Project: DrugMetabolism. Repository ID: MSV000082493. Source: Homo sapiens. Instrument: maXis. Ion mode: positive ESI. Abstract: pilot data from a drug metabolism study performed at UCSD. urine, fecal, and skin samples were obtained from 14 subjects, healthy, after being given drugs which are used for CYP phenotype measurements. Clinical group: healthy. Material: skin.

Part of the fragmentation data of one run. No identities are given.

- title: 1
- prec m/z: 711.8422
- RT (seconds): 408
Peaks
710.132 ... 261, 679.459 ... 378, 621.423 ... 465, 505.338 ... 323, 447.292 ... 261,
366.141 ... 825, 365.137 ... 999, 359.244 ... 233, 233.175 ... 806, 227.196 ... 392,
175.127 ... 541, 157.119 ... 247, 117.084 ... 665, 115.068 ... 291

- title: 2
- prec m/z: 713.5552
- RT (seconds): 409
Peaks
713.558 ... 999, 711.571 ... 856, 711.465 ... 233, 679.461 ... 249, 563.374 ... 203,
505.334 ... 243, 233.171 ... 341, 195.147 ... 347, 175.131 ... 488, 166.125 ... 257,
117.087 ... 461, 115.070 ... 309, 108.079 ... 204, 99.075 ... 376

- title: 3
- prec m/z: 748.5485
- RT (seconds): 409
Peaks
273.186 ... 425, 244.163 ... 335, 233.173 ... 538, 215.147 ... 429, 195.147 ... 302,
186.120 ... 461, 175.130 ... 875, 166.126 ... 589, 157.117 ... 436, 137.102 ... 607,
117.086 ... 999, 115.071 ... 354, 108.081 ... 446, 99.075 ... 531

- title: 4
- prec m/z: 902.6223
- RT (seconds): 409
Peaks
902.622 ... 999, 900.739 ... 59, 900.653 ... 123, 900.138 ... 131, 899.628 ... 80,
860.354 ... 52, 853.606 ... 79, 738.484 ... 54, 487.327 ... 62, 359.264 ... 66,
331.232 ... 63, 233.172 ... 65, 186.122 ... 117, 175.130 ... 103

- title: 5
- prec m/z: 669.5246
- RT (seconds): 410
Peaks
669.526 ... 999, 667.673 ... 64, 667.559 ... 142, 667.461 ... 57, 648.641 ... 69,
502.259 ... 54, 366.129 ... 71, 365.140 ... 145, 337.103 ... 59, 325.204 ... 69,
250.861 ... 54, 234.832 ... 66, 217.160 ... 56, 166.125 ... 54

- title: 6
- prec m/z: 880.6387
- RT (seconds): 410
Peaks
309.279 ... 351, 291.220 ... 418, 262.191 ... 334, 233.171 ... 870, 224.167 ... 270,
204.151 ... 696, 175.128 ... 999, 166.125 ... 289, 157.118 ... 362, 137.100 ... 474,
117.088 ... 393, 108.080 ... 455, 101.093 ... 345, 87.038 ... 326

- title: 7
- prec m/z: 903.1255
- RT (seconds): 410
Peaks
903.125 ... 999, 901.612 ... 396, 901.140 ... 134, 900.638 ... 196, 900.147 ... 99,
899.687 ... 75, 826.177 ... 65, 635.410 ... 67, 387.139 ... 54, 244.168 ... 62,
215.161 ... 54, 175.117 ... 70, 157.118 ... 94, 117.085 ... 97

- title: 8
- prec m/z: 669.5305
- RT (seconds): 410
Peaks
669.527 ... 999, 667.547 ... 197, 526.309 ... 49, 371.720 ... 45, 365.125 ... 80,
325.194 ... 121, 276.973 ... 62, 253.843 ... 61, 251.194 ... 53, 234.081 ... 50,
227.203 ... 42, 217.098 ... 42, 163.076 ... 53, 108.081 ... 50

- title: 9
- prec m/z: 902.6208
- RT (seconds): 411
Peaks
902.624 ... 999, 900.666 ... 53, 900.613 ... 38, 900.276 ... 36, 900.156 ... 59,
899.957 ... 59, 899.623 ... 36, 899.003 ... 35, 679.454 ... 36, 563.390 ... 34,
562.356 ... 51, 461.309 ... 33, 175.138 ... 39, 173.118 ... 34

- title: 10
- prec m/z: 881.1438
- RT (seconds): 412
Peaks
309.278 ... 190, 291.216 ... 328, 271.196 ... 164, 262.194 ... 462, 233.172 ... 837,
204.153 ... 275, 175.130 ... 999, 166.123 ... 330, 157.117 ... 290, 137.103 ... 377,
117.087 ... 686, 115.067 ... 183, 108.079 ... 255, 87.038 ... 317

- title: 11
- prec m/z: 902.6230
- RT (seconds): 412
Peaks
902.622 ... 999, 900.639 ... 152, 900.150 ... 71, 899.642 ... 29, 899.133 ... 27,
795.507 ... 35, 737.496 ... 55, 621.432 ... 38, 563.382 ... 58, 505.334 ... 26,
400.247 ... 28, 360.261 ... 24, 175.120 ... 26, 101.089 ... 47

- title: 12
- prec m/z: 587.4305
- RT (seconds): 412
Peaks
558.038 ... 124, 425.316 ... 157, 395.375 ... 103, 291.210 ... 150, 234.178 ... 147,
233.174 ... 132, 175.128 ... 460, 166.127 ... 269, 157.121 ... 186, 137.100 ... 165,
117.088 ... 999, 115.068 ... 237, 108.079 ... 669, 99.075 ... 237

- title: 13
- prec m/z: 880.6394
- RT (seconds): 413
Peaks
291.215 ... 634, 262.194 ... 307, 233.174 ... 877, 204.150 ... 552, 175.130 ... 999,
166.124 ... 279, 157.119 ... 277, 137.102 ... 245, 117.086 ... 604, 115.071 ... 360,
108.080 ... 361, 101.090 ... 222, 99.074 ... 341, 87.038 ... 287

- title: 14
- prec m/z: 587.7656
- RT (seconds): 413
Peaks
586.055 ... 168, 558.021 ... 285, 483.347 ... 212, 233.179 ... 277, 175.128 ... 999,
166.120 ... 160, 159.136 ... 282, 157.121 ... 179, 137.100 ... 280, 117.086 ... 709,
115.070 ... 271, 108.080 ... 500, 99.077 ... 320, 79.056 ... 209

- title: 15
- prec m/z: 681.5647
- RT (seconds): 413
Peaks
681.564 ... 269, 366.139 ... 193, 365.136 ... 999, 337.103 ... 441, 291.216 ... 101,
233.173 ... 130, 195.147 ... 86, 175.131 ... 353, 137.103 ... 144, 117.086 ... 333,
115.071 ... 143, 108.081 ... 189, 101.091 ... 94, 99.074 ... 111

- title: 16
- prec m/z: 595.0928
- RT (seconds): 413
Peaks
505.325 ... 282, 389.243 ... 172, 291.214 ... 175, 244.162 ... 232, 233.175 ... 269,
195.802 ... 222, 195.148 ... 170, 186.122 ... 321, 175.129 ... 378, 166.124 ... 266,
137.099 ... 188, 117.085 ... 999, 108.078 ... 253, 99.078 ... 297

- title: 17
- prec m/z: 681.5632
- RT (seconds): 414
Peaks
681.565 ... 321, 366.137 ... 217, 365.135 ... 999, 338.110 ... 74, 337.104 ... 476,
291.215 ... 60, 233.173 ... 178, 204.152 ... 60, 175.130 ... 252, 157.119 ... 67,
137.103 ... 107, 117.086 ... 308, 108.082 ... 186, 99.076 ... 76

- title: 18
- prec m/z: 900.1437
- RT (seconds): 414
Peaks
900.150 ... 999, 897.670 ... 638, 795.547 ... 344, 737.494 ... 487, 622.423 ... 420,
621.438 ... 462, 621.401 ... 453, 563.378 ... 848, 448.281 ... 445, 389.251 ... 336,
244.163 ... 378, 186.122 ... 495, 175.129 ... 479, 99.074 ... 420

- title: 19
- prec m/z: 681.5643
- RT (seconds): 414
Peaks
681.564 ... 280, 366.137 ... 198, 365.136 ... 999, 338.107 ... 113, 337.104 ... 449,
233.173 ... 132, 204.150 ... 64, 175.130 ... 317, 166.126 ... 61, 137.102 ... 144,
117.086 ... 278, 115.071 ... 72, 108.080 ... 187, 87.038 ... 69

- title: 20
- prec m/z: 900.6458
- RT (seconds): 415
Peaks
900.642 ... 999, 897.706 ... 293, 853.594 ... 316, 795.537 ... 281, 737.509 ... 304,
621.407 ... 419, 563.382 ... 402, 505.332 ... 350, 447.293 ... 454, 328.750 ... 379,
215.159 ... 293, 206.135 ... 333, 175.131 ... 465, 157.119 ... 304

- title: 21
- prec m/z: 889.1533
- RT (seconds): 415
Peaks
795.550 ... 519, 737.500 ... 609, 679.458 ... 603, 621.416 ... 599, 563.376 ... 405,
505.339 ... 613, 389.257 ... 476, 273.185 ... 724, 244.161 ... 509, 215.142 ... 642,
186.119 ... 999, 175.131 ... 421, 117.086 ... 878, 115.070 ... 419

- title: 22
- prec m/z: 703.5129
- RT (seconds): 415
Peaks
366.138 ... 134, 365.135 ... 999, 291.217 ... 166, 283.266 ... 206, 233.174 ... 350,
213.119 ... 135, 195.146 ... 239, 175.130 ... 585, 166.125 ... 292, 157.117 ... 107,
137.102 ... 102, 117.087 ... 488, 108.080 ... 197, 99.074 ... 155

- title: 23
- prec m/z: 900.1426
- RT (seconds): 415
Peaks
900.143 ... 999, 897.711 ... 282, 853.593 ... 287, 621.427 ... 302, 564.420 ... 225,
505.334 ... 343, 485.273 ... 210, 447.290 ... 440, 389.248 ... 364, 371.230 ... 200,
255.163 ... 251, 175.128 ... 246, 157.120 ... 236, 117.086 ... 456

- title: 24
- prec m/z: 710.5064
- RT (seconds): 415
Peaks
708.583 ... 141, 707.583 ... 382, 707.480 ... 124, 707.152 ... 172, 706.817 ... 261,
706.489 ... 88, 563.390 ... 73, 447.296 ... 67, 366.137 ... 419, 365.134 ... 999,
175.130 ... 126, 166.126 ... 76, 117.085 ... 129, 101.091 ... 95

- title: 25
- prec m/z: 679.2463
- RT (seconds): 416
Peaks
367.136 ... 38, 366.141 ... 259, 365.136 ... 999, 338.108 ... 130, 337.103 ... 662,
283.261 ... 36, 233.174 ... 74, 175.132 ... 81, 166.126 ... 52, 137.103 ... 34,
117.086 ... 58, 115.072 ... 43, 108.080 ... 50, 99.076 ... 40

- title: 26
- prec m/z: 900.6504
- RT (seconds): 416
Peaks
900.644 ... 999, 897.696 ... 307, 796.553 ... 433, 795.544 ... 504, 737.507 ... 551,
621.428 ... 629, 563.380 ... 574, 505.338 ... 527, 447.308 ... 338, 373.933 ... 323,
262.198 ... 307, 244.161 ... 283, 186.117 ... 441, 81.021 ... 291

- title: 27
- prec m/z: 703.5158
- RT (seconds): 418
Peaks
366.139 ... 212, 365.135 ... 999, 291.220 ... 152, 283.262 ... 328, 262.197 ... 174,
233.173 ... 630, 175.131 ... 659, 166.124 ... 267, 157.118 ... 153, 137.101 ... 306,
117.087 ... 524, 115.072 ... 285, 108.079 ... 349, 99.076 ... 193

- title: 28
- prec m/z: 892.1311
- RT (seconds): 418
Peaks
795.543 ... 525, 737.512 ... 483, 679.462 ... 480, 563.378 ... 663, 505.343 ... 567,
447.287 ... 705, 331.222 ... 642, 273.181 ... 822, 244.163 ... 696, 186.120 ... 573,
175.131 ... 999, 157.121 ... 648, 117.085 ... 579, 115.068 ... 456

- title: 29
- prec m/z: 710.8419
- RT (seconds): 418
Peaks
708.583 ... 270, 707.578 ... 637, 707.474 ... 148, 707.153 ... 257, 366.136 ... 406,
365.134 ... 999, 302.208 ... 104, 233.170 ... 133, 215.145 ... 104, 186.121 ... 120,
175.125 ... 237, 166.125 ... 200, 117.085 ... 336, 115.071 ... 115

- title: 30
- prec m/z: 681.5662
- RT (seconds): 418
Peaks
681.563 ... 371, 366.138 ... 175, 365.135 ... 999, 338.109 ... 67, 337.104 ... 439,
233.173 ... 38, 175.129 ... 144, 157.117 ... 36, 137.105 ... 40, 117.086 ... 118,
115.071 ... 39, 108.081 ... 74, 101.091 ... 38, 99.076 ... 40

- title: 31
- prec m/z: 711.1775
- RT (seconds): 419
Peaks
709.585 ... 285, 708.580 ... 641, 708.518 ... 191, 707.576 ... 999, 707.492 ... 161,
679.458 ... 193, 367.139 ... 177, 366.143 ... 618, 365.137 ... 951, 233.170 ... 273,
175.132 ... 306, 137.105 ... 216, 117.084 ... 356, 108.086 ... 182

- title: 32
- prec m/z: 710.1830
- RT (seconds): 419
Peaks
708.589 ... 252, 707.578 ... 776, 707.521 ... 78, 707.486 ... 100, 707.153 ... 127,
706.817 ... 240, 706.482 ... 344, 367.140 ... 142, 366.135 ... 190, 365.135 ... 999,
233.173 ... 82, 175.131 ... 101, 117.084 ... 76, 115.070 ... 76

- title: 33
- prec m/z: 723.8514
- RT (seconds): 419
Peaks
721.602 ... 166, 685.438 ... 221, 680.469 ... 217, 663.454 ... 821, 607.385 ... 647,
551.321 ... 256, 496.271 ... 298, 495.274 ... 186, 283.263 ... 999, 251.820 ... 166,
233.174 ... 356, 195.156 ... 186, 175.127 ... 287, 117.086 ... 356

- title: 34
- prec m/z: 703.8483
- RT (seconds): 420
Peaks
366.138 ... 194, 365.135 ... 999, 309.282 ... 108, 291.215 ... 160, 284.264 ... 112,
283.261 ... 271, 233.174 ... 200, 175.131 ... 610, 166.127 ... 129, 137.103 ... 208,
117.085 ... 577, 115.071 ... 271, 108.079 ... 179, 99.074 ... 222

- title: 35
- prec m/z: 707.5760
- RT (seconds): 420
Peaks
707.581 ... 656, 367.137 ... 159, 366.142 ... 325, 365.135 ... 999, 283.262 ... 106,
233.172 ... 173, 224.173 ... 90, 175.130 ... 430, 166.122 ... 233, 157.121 ... 114,
117.084 ... 250, 115.070 ... 225, 101.090 ... 93, 99.076 ... 158

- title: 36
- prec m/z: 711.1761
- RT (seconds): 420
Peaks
709.590 ... 297, 708.582 ... 884, 707.577 ... 999, 366.140 ... 328, 365.134 ... 820,
195.148 ... 203, 177.115 ... 193, 175.131 ... 278, 166.124 ... 231, 157.121 ... 224,
137.101 ... 259, 117.086 ... 399, 108.081 ... 408, 99.075 ... 241

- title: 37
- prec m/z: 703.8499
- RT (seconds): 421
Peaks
366.137 ... 229, 365.135 ... 999, 291.221 ... 172, 283.259 ... 204, 233.173 ... 284,
204.150 ... 127, 175.130 ... 440, 166.124 ... 150, 157.117 ... 216, 137.101 ... 232,
117.087 ... 434, 115.069 ... 146, 108.081 ... 328, 87.039 ... 134

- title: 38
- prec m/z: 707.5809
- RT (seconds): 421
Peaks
707.580 ... 624, 505.333 ... 72, 389.252 ... 66, 366.143 ... 209, 365.135 ... 999,
233.172 ... 200, 204.149 ... 76, 195.143 ... 98, 175.132 ... 174, 166.125 ... 80,
117.085 ... 503, 115.071 ... 144, 108.081 ... 198, 100.080 ... 82

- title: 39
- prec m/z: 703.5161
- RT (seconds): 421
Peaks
365.133 ... 695, 291.215 ... 204, 283.262 ... 181, 233.173 ... 637, 176.131 ... 170,
175.130 ... 999, 166.125 ... 358, 157.117 ... 183, 137.103 ... 633, 117.087 ... 686,
115.072 ... 217, 108.080 ... 270, 99.075 ... 239, 87.039 ... 162

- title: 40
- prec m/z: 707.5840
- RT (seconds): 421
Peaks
707.577 ... 529, 366.140 ... 158, 365.135 ... 999, 291.216 ... 149, 233.171 ... 174,
176.135 ... 105, 175.132 ... 237, 166.126 ... 195, 157.118 ... 122, 137.102 ... 189,
117.085 ... 332, 115.070 ... 85, 108.080 ... 287, 87.036 ... 115

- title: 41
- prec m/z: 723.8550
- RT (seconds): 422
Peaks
664.458 ... 500, 663.453 ... 999, 608.396 ... 611, 607.387 ... 716, 551.336 ... 500,
467.303 ... 470, 328.188 ... 395, 283.262 ... 581, 243.159 ... 559, 233.174 ... 492,
175.134 ... 492, 137.104 ... 462, 117.086 ... 686, 99.074 ... 425

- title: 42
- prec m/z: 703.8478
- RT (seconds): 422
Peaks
365.136 ... 999, 291.215 ... 162, 283.264 ... 322, 262.193 ... 140, 233.173 ... 558,
204.154 ... 144, 195.147 ... 229, 175.130 ... 628, 166.126 ... 311, 137.103 ... 453,
117.086 ... 900, 115.071 ... 135, 108.081 ... 229, 99.074 ... 419

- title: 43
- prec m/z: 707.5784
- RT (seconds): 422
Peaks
707.577 ... 667, 366.137 ... 236, 365.135 ... 999, 291.215 ... 172, 233.173 ... 227,
195.802 ... 110, 175.130 ... 317, 157.121 ... 98, 137.102 ... 165, 117.085 ... 491,
115.070 ... 90, 108.080 ... 247, 99.073 ... 127, 87.038 ... 92

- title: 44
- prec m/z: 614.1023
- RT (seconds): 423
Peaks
612.502 ... 127, 611.503 ... 198, 417.053 ... 121, 313.197 ... 164, 292.874 ... 189,
283.259 ... 999, 235.163 ... 127, 185.118 ... 121, 175.126 ... 130, 166.117 ... 181,
137.106 ... 229, 117.084 ... 262, 108.081 ... 330, 99.075 ... 116

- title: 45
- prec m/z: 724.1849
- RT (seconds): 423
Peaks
724.180 ... 408, 663.447 ... 999, 551.320 ... 340, 325.214 ... 350, 309.274 ... 507,
291.161 ... 450, 283.257 ... 340, 233.176 ... 492, 232.108 ... 371, 175.129 ... 994,
137.100 ... 476, 117.083 ... 350, 115.072 ... 434, 99.075 ... 439

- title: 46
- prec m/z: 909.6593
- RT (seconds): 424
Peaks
599.433 ... 392, 425.310 ... 286, 291.215 ... 563, 262.201 ... 205, 233.173 ... 473,
231.155 ... 311, 204.152 ... 339, 176.132 ... 237, 175.130 ... 999, 166.127 ... 383,
159.132 ... 355, 157.117 ... 305, 117.086 ... 482, 115.070 ... 576

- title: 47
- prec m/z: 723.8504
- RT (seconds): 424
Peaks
720.630 ... 341, 664.472 ... 290, 663.457 ... 999, 495.275 ... 299, 291.218 ... 405,
283.263 ... 433, 262.129 ... 313, 252.147 ... 336, 233.171 ... 750, 195.146 ... 313,
175.130 ... 543, 166.121 ... 299, 157.118 ... 309, 117.086 ... 327

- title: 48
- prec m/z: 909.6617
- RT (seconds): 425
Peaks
349.257 ... 373, 320.235 ... 329, 291.215 ... 379, 262.191 ... 513, 233.173 ... 999,
204.149 ... 348, 175.128 ... 544, 166.123 ... 221, 157.119 ... 451, 117.087 ... 745,
115.070 ... 578, 108.081 ... 244, 101.090 ... 365, 99.076 ... 327

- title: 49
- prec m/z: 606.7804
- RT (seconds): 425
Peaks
365.142 ... 160, 233.168 ... 581, 195.149 ... 144, 175.129 ... 891, 157.118 ... 227,
137.104 ... 351, 135.098 ... 156, 118.090 ... 179, 117.087 ... 999, 115.071 ... 466,
108.082 ... 616, 99.074 ... 249, 87.039 ... 204, 83.079 ... 169

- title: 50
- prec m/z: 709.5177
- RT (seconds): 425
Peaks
707.578 ... 871, 706.483 ... 101, 366.131 ... 184, 365.136 ... 999, 349.260 ... 112,
233.173 ... 127, 195.146 ... 149, 175.130 ... 315, 166.125 ... 196, 137.101 ... 196,
117.085 ... 239, 115.069 ... 149, 108.080 ... 282, 87.038 ... 98

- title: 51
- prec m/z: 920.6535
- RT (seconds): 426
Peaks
917.123 ... 394, 737.503 ... 419, 679.456 ... 616, 621.415 ... 549, 563.376 ... 380,
505.341 ... 453, 447.295 ... 473, 389.265 ... 422, 302.203 ... 453, 273.186 ... 641,
244.165 ... 999, 233.173 ... 689, 175.130 ... 501, 117.085 ... 816

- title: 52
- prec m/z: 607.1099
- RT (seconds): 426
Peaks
605.421 ... 148, 349.255 ... 133, 291.221 ... 208, 233.174 ... 168, 204.149 ... 146,
175.130 ... 454, 166.123 ... 151, 157.122 ... 218, 137.098 ... 148, 117.086 ... 999,
115.070 ... 216, 108.080 ... 434, 99.079 ... 203, 87.035 ... 201

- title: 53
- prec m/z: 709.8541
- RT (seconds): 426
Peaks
707.579 ... 553, 366.135 ... 250, 365.136 ... 999, 273.188 ... 172, 233.174 ... 137,
215.147 ... 267, 206.139 ... 149, 195.147 ... 148, 175.131 ... 280, 166.126 ... 153,
137.102 ... 236, 117.087 ... 226, 115.072 ... 137, 108.081 ... 326

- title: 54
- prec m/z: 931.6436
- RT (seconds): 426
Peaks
931.645 ... 999, 930.073 ... 21, 929.671 ... 67, 929.169 ... 79, 853.588 ... 28,
738.496 ... 22, 679.463 ... 55, 622.429 ... 21, 371.244 ... 24, 329.205 ... 19,
273.185 ... 32, 244.165 ... 31, 186.118 ... 22, 175.126 ... 21

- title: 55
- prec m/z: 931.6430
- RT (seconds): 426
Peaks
931.643 ... 999, 929.666 ... 213, 929.164 ... 168, 920.652 ... 44, 853.582 ... 32,
738.521 ... 26, 737.495 ... 33, 563.375 ... 37, 505.344 ... 59, 360.256 ... 40,
302.206 ... 25, 273.184 ... 29, 233.171 ... 34, 117.086 ... 26

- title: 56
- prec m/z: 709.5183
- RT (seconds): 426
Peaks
707.580 ... 613, 621.416 ... 90, 366.141 ... 363, 365.135 ... 999, 233.172 ... 220,
215.147 ... 167, 206.138 ... 120, 195.146 ... 100, 175.131 ... 287, 166.125 ... 210,
137.103 ... 148, 117.085 ... 141, 108.080 ... 141, 99.074 ... 131

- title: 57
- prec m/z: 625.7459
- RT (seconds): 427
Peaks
624.032 ... 129, 623.520 ... 25, 623.031 ... 661, 622.029 ... 999, 558.014 ... 35,
541.007 ... 21, 540.007 ... 89, 477.989 ... 38, 475.995 ... 22, 393.968 ... 34,
289.941 ... 22

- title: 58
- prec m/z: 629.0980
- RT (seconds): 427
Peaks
629.091 ... 999, 627.441 ... 215, 625.287 ... 254, 619.701 ... 215, 445.260 ... 320,
386.729 ... 309, 283.259 ... 254, 262.133 ... 259, 243.153 ... 221, 193.770 ... 232,
137.101 ... 414, 136.050 ... 210, 117.085 ... 292, 99.074 ... 276

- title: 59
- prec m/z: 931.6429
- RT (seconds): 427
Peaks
931.647 ... 999, 929.671 ... 113, 929.174 ... 93, 927.711 ... 31, 795.548 ... 17,
679.456 ... 35, 621.424 ... 19, 563.379 ... 43, 505.350 ... 18, 505.324 ... 21,
447.295 ... 17, 186.124 ... 27, 157.121 ... 24, 117.085 ... 22

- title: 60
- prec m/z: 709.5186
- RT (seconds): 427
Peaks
707.578 ... 640, 679.465 ... 140, 366.138 ... 184, 365.135 ... 999, 244.161 ... 133,
233.175 ... 270, 186.121 ... 164, 175.130 ... 212, 166.124 ... 211, 157.120 ... 163,
137.102 ... 172, 117.086 ... 306, 108.081 ... 164, 99.075 ... 146

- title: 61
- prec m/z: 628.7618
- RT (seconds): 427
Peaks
628.759 ... 999, 622.421 ... 182, 496.829 ... 165, 409.269 ... 202, 283.266 ... 155,
249.064 ... 185, 233.177 ... 158, 232.108 ... 182, 175.130 ... 168, 157.119 ... 165,
157.099 ... 151, 155.068 ... 229, 117.087 ... 232, 108.082 ... 209

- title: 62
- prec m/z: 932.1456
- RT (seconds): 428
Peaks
932.145 ... 999, 930.174 ... 95, 929.667 ... 226, 929.164 ... 116, 795.543 ... 20,
737.497 ... 18, 621.436 ... 25, 563.381 ... 29, 505.333 ... 24, 273.190 ... 43,
264.181 ... 18, 157.118 ... 48, 117.085 ... 18, 99.075 ... 29

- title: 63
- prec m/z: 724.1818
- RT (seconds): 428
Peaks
722.619 ... 320, 664.460 ... 285, 663.460 ... 874, 607.387 ... 268, 291.211 ... 261,
261.132 ... 313, 233.173 ... 310, 232.112 ... 380, 215.144 ... 289, 175.131 ... 800,
155.074 ... 296, 137.102 ... 268, 117.087 ... 999, 115.072 ... 366

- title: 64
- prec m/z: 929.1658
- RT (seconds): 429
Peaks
929.170 ... 999, 926.693 ... 160, 911.621 ... 165, 796.554 ... 140, 795.543 ... 253,
737.492 ... 225, 679.453 ... 189, 387.274 ... 156, 331.226 ... 257, 305.096 ... 144,
175.130 ... 229, 157.117 ... 189, 117.086 ... 165, 87.035 ... 136

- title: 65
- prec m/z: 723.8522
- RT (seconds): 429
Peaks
721.607 ... 353, 663.456 ... 601, 261.134 ... 452, 233.175 ... 751, 232.112 ... 435,
175.132 ... 544, 166.123 ... 662, 157.119 ... 632, 137.102 ... 608, 117.086 ... 999,
115.070 ... 299, 108.078 ... 527, 101.089 ... 500, 99.076 ... 323

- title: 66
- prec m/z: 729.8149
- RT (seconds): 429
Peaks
729.811 ... 160, 727.158 ... 101, 726.829 ... 306, 726.586 ... 244, 726.501 ... 738,
726.162 ... 999, 725.834 ... 587, 725.485 ... 85, 389.255 ... 99, 309.276 ... 171,
233.173 ... 116, 186.121 ... 113, 175.129 ... 149, 117.088 ... 191

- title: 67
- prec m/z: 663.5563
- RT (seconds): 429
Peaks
663.549 ... 999, 660.628 ... 72, 653.323 ... 65, 607.390 ... 209, 551.352 ... 80,
500.540 ... 82, 495.258 ... 65, 443.140 ... 66, 337.100 ... 65, 284.261 ... 162,
283.256 ... 217, 283.150 ... 66, 216.104 ... 63, 113.061 ... 86

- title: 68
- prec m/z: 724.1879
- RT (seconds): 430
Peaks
722.598 ... 405, 721.591 ... 451, 663.455 ... 487, 607.383 ... 326, 447.288 ... 337,
290.154 ... 333, 262.130 ... 330, 261.132 ... 337, 233.172 ... 458, 232.114 ... 412,
175.132 ... 455, 117.088 ... 999, 108.080 ... 412, 99.075 ... 337

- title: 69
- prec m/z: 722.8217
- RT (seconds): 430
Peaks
663.451 ... 600, 497.342 ... 276, 447.296 ... 338, 438.290 ... 419, 233.172 ... 528,
193.772 ... 498, 186.120 ... 355, 176.130 ... 283, 175.129 ... 999, 175.088 ... 314,
157.120 ... 413, 137.102 ... 504, 117.084 ... 907, 99.076 ... 453

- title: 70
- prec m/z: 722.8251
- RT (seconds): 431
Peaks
663.454 ... 384, 467.308 ... 269, 438.790 ... 226, 283.260 ... 472, 233.175 ... 683,
213.123 ... 457, 175.131 ... 899, 174.065 ... 221, 166.126 ... 394, 157.120 ... 447,
137.103 ... 253, 117.086 ... 999, 115.070 ... 349, 99.074 ... 233

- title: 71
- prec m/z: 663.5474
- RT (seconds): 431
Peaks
663.552 ... 999, 608.382 ... 52, 607.384 ... 82, 552.331 ... 51, 551.323 ... 137,
495.267 ... 58, 383.138 ... 46, 365.133 ... 69, 336.221 ... 58, 325.192 ... 46,
284.269 ... 74, 283.259 ... 54, 233.139 ... 45, 117.087 ... 78

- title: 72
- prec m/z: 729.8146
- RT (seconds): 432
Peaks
727.167 ... 141, 726.836 ... 389, 726.589 ... 224, 726.501 ... 589, 726.168 ... 999,
725.834 ... 372, 725.604 ... 94, 725.497 ... 104, 679.446 ... 82, 309.279 ... 132,
233.176 ... 97, 175.128 ... 204, 166.124 ... 87, 117.089 ... 224

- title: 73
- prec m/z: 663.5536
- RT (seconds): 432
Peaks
663.554 ... 999, 646.610 ... 62, 607.386 ... 49, 558.017 ... 49, 552.327 ... 91,
551.327 ... 96, 495.272 ... 84, 391.308 ... 49, 388.710 ... 46, 284.263 ... 91,
283.262 ... 85, 281.273 ... 59, 280.262 ... 110, 157.124 ... 54

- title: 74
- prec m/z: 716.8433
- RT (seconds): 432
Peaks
554.367 ... 583, 496.331 ... 703, 467.307 ... 999, 438.283 ... 482, 409.263 ... 621,
389.251 ... 448, 313.196 ... 470, 283.260 ... 394, 267.175 ... 388, 247.832 ... 391,
215.143 ... 539, 186.117 ... 561, 175.132 ... 564, 117.085 ... 454

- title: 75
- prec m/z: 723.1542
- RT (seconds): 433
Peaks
721.595 ... 216, 663.455 ... 398, 291.151 ... 300, 283.262 ... 242, 233.173 ... 601,
232.114 ... 219, 224.168 ... 292, 175.133 ... 641, 157.116 ... 360, 137.104 ... 272,
117.086 ... 999, 115.071 ... 350, 108.080 ... 483, 99.074 ... 226

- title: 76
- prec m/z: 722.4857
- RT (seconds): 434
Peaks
663.450 ... 353, 554.369 ... 378, 496.326 ... 425, 467.306 ... 367, 438.786 ... 403,
409.270 ... 445, 325.221 ... 420, 233.170 ... 658, 232.112 ... 336, 175.129 ... 929,
157.119 ... 330, 117.086 ... 999, 115.072 ... 532, 108.080 ... 375

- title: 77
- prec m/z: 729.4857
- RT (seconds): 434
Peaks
727.171 ... 63, 726.824 ... 165, 726.595 ... 147, 726.502 ... 373, 726.166 ... 999,
725.831 ... 975, 725.586 ... 66, 725.497 ... 328, 679.458 ... 75, 621.417 ... 79,
309.276 ... 62, 233.169 ... 72, 117.086 ... 161, 99.073 ... 69

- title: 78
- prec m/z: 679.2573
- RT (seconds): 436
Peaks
367.138 ... 42, 366.139 ... 252, 365.135 ... 999, 338.105 ... 84, 337.104 ... 499

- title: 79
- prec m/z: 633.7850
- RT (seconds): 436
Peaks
451.273 ... 299, 337.111 ... 326, 312.300 ... 272, 291.211 ... 272, 283.261 ... 999,
283.227 ... 285, 214.134 ... 306, 183.069 ... 272, 175.128 ... 442, 162.975 ... 265,
137.103 ... 353, 117.085 ... 931, 108.084 ... 408, 81.024 ... 306

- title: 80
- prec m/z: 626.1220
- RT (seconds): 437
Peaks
624.034 ... 193, 623.031 ... 999, 622.028 ... 146, 541.008 ... 31, 117.086 ... 25,
108.080 ... 21

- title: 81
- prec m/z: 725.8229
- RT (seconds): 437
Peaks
724.175 ... 323, 679.459 ... 345, 380.245 ... 549, 349.257 ... 307, 305.870 ... 410,
262.196 ... 310, 233.172 ... 704, 233.109 ... 282, 175.130 ... 999, 157.118 ... 453,
117.087 ... 869, 115.070 ... 459, 108.081 ... 497, 101.090 ... 313

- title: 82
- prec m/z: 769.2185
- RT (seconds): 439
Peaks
679.464 ... 229, 621.418 ... 315, 407.301 ... 261, 349.257 ... 242, 253.189 ... 261,
233.171 ... 455, 186.122 ... 563, 175.130 ... 970, 166.124 ... 881, 137.103 ... 516,
117.085 ... 999, 115.070 ... 245, 108.080 ... 331, 101.092 ... 302

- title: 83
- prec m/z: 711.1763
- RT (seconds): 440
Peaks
505.331 ... 410, 365.139 ... 376, 233.172 ... 707, 215.149 ... 334, 195.145 ... 336,
186.122 ... 328, 175.129 ... 561, 166.126 ... 495, 137.103 ... 392, 117.086 ... 764,
115.070 ... 358, 108.080 ... 999, 101.091 ... 287, 99.074 ... 426

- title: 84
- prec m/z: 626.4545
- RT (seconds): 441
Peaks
624.035 ... 279, 623.030 ... 999, 622.026 ... 100, 541.012 ... 47, 289.939 ... 52,
287.947 ... 37, 233.172 ... 38, 175.129 ... 108, 166.124 ... 42, 137.103 ... 50,
117.088 ... 109, 115.069 ... 40, 108.081 ... 91, 87.038 ... 41

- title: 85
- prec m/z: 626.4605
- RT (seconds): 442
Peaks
624.034 ... 407, 623.032 ... 999, 622.029 ... 69, 541.003 ... 122, 289.942 ... 63,
247.930 ... 61, 245.935 ... 52, 233.172 ... 127, 175.129 ... 123, 166.123 ... 59,
157.117 ... 61, 137.100 ... 106, 117.085 ... 209, 108.080 ... 163

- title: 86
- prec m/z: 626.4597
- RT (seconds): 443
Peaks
624.033 ... 303, 623.031 ... 999, 622.027 ... 58, 541.007 ... 93, 413.975 ... 44,
246.920 ... 56, 245.940 ... 49, 233.175 ... 54, 175.131 ... 99, 166.128 ... 47,
137.102 ... 36, 117.086 ... 149, 115.068 ... 47, 108.082 ... 47

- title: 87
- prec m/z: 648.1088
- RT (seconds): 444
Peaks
648.109 ... 249, 339.106 ... 28, 338.105 ... 152, 337.104 ... 999, 267.178 ... 23,
195.149 ... 24, 175.131 ... 27, 117.084 ... 24, 101.089 ... 29

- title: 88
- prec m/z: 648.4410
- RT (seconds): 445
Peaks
648.442 ... 170, 338.108 ... 131, 337.104 ... 999, 166.125 ... 20

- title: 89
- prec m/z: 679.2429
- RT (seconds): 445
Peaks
367.146 ... 39, 366.137 ... 290, 365.136 ... 999, 339.105 ... 26, 338.106 ... 146,
337.104 ... 455, 244.102 ... 23

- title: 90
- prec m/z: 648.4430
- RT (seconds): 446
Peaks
648.443 ... 186, 338.107 ... 190, 337.103 ... 999

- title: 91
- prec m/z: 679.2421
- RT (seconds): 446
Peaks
367.151 ... 27, 366.140 ... 158, 365.136 ... 999, 338.108 ... 82, 337.101 ... 380,
243.095 ... 28
